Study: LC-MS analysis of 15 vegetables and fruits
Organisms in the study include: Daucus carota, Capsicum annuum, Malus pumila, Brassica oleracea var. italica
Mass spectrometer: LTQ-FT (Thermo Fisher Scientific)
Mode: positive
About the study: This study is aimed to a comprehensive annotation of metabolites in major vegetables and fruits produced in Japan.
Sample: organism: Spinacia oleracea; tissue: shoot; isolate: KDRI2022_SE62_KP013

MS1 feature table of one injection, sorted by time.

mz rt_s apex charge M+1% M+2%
547.299 5027 3.4e4 2 66 -
750.201 5027 3.1e4 - - -
494.324 5027 2.7e4 - - -
671.961 5027 2.5e4 - - -
213.148 5027 2.3e4 - - -
1066.630 5027 2.2e4 - - -
520.465 5031 2.9e4 - - -
843.095 5031 2.7e4 - - -
520.215 5031 2.6e4 - - -
748.642 5031 2.5e4 - - -
964.826 5031 2.2e4 - - -
521.278 5031 2.0e4 - - -
959.671 5031 1.8e4 - - -
526.053 5031 1.7e4 - - -
625.265 5034 2.2e4 1 37 -
832.624 5038 3.9e4 1 48 -
506.290 5038 1.6e4 - - -
598.315 5042 2.5e4 - - -
962.241 5042 1.7e4 - - -
313.273 5046 1.3e5 1 19 -
436.282 5046 7.0e4 1 23 -
1360.869 5046 5.3e4 1 61 -
481.252 5046 1.4e4 - - -
674.482 5050 1.7e4 - - -
473.266 5050 1.5e4 - - -
454.193 5050 1.5e4 - - -
492.249 5054 1.6e4 - - -
423.274 5059 1.8e4 - - -
277.216 5059 1.6e4 - - -
1048.574 5062 9.1e4 1 53 18
641.260 5062 5.0e4 1 37 -
617.420 5072 3.9e4 1 43 -
599.407 5072 1.6e4 - - -
673.327 5072 1.5e4 - - -
577.277 5077 1.4e5 1 31 5
335.258 5077 8.7e4 1 21 -
612.314 5077 4.8e4 1 30 -
1189.566 5077 2.3e4 - - -
617.269 5077 1.7e4 - - -
633.242 5081 3.9e4 1 30 -
1116.561 5081 1.6e4 - - -
337.274 5086 1.5e4 - - -
1074.592 5091 3.4e4 1 54 -
339.289 5096 4.8e4 1 22 -
560.335 5105 2.1e4 - - -
625.263 5105 1.7e4 1 38 -
409.221 5108 2.0e4 - - -
726.259 5122 3.7e4 - - -
420.311 5126 2.0e4 - - -
848.500 5136 3.6e4 1 44 -
853.456 5136 1.7e4 1 46 -
813.461 5136 1.5e4 - - -
513.306 5140 1.0e5 1 28 6
283.060 5140 5.9e4 1 19 -
548.343 5140 5.3e4 1 30 -
531.316 5140 3.6e4 1 24 -
869.429 5140 3.2e4 1 46 -
651.409 5140 2.1e4 - - -
633.408 5140 1.6e4 1 51 -
494.324 5143 6.6e4 1 28 -
405.203 5143 3.6e4 1 24 -
569.271 5143 1.8e4 - - -
835.457 5148 2.4e4 1 46 -
343.227 5152 5.7e4 1 25 -
814.534 5152 2.0e4 - - -
355.284 5156 9.6e4 1 23 -
263.237 5156 2.0e4 - - -
337.274 5156 1.9e4 - - -
517.337 5156 1.8e4 - - -
534.363 5159 1.2e5 1 31 7
555.293 5159 9.5e4 1 34 12
499.326 5159 7.3e4 1 33 -
539.320 5159 3.5e4 1 28 -
475.297 5159 1.6e4 - - -
502.336 5166 1.6e4 - - -
508.339 5170 2.2e4 1 21 -
848.500 5181 3.0e4 1 46 -
869.429 5181 2.8e4 1 48 -
651.410 5184 1.9e4 1 39 -
625.266 5187 4.0e4 1 35 -
613.696 5190 1.5e4 - - -
339.289 5194 2.8e4 - - -
677.020 5194 2.1e4 - - -
614.738 5194 1.7e4 - - -
562.315 5194 1.6e4 1 27 -
462.297 5194 1.5e4 - - -
843.093 5194 1.4e4 - - -
959.609 5198 1.4e5 1 50 14
518.264 5198 1.8e4 - - -
343.227 5202 4.9e4 1 21 -
528.318 5219 5.9e4 1 29 -
275.201 5224 2.4e4 - - -
293.211 5227 2.7e4 - - -
355.284 5234 9.3e4 1 21 -
539.319 5234 4.5e4 1 31 -
423.274 5234 3.0e4 1 30 -
263.237 5234 2.3e4 - - -
534.363 5237 1.4e5 1 27 5
555.293 5237 1.2e5 1 30 12
517.337 5237 2.6e4 - - -
